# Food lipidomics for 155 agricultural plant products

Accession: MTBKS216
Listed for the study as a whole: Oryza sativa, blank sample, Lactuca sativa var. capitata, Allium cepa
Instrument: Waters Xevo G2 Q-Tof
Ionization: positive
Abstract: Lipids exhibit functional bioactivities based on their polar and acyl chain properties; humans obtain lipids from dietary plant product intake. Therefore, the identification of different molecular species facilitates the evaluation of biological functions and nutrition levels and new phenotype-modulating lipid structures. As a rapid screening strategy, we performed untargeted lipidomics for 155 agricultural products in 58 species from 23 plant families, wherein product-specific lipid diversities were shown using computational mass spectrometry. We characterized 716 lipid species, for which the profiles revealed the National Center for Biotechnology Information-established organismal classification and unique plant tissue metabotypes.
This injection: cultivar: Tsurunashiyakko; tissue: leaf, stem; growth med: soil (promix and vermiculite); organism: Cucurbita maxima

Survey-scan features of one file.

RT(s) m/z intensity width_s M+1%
843 155.972 5.5e2 1 -
844 146.984 9.1e2 4 -
845 215.024 4.3e2 2 -
846 171.151 3.2e2 3 -
846 197.003 5.2e2 2 -
846 118.087 4.5e2 1 -
847 188.962 6.1e2 2 -
847 147.929 1.2e3 2 -
848 190.957 5.3e2 3 -
849 146.981 1.4e3 11 -
849 188.961 6.8e2 2 -
851 188.959 8.5e2 4 -
852 149.929 8.7e2 3 -
853 147.934 7.9e2 4 -
854 171.148 4.3e2 3 -
855 155.973 3.7e2 3 -
856 170.129 6.4e2 7 -
856 171.144 4.1e2 2 -
857 190.958 9.4e2 4 -
858 149.019 3.3e2 2 -
858 170.125 3.5e2 2 -
859 103.955 4.5e2 3 -
859 146.983 7.4e2 4 -
860 187.100 3.7e2 2 -
861 146.978 7.3e2 1 -
861 170.130 5.5e2 2 -
863 182.987 5.4e2 3 -
863 146.981 8.7e2 3 -
863 391.289 8.0e2 1 -
865 149.939 4.1e2 2 -
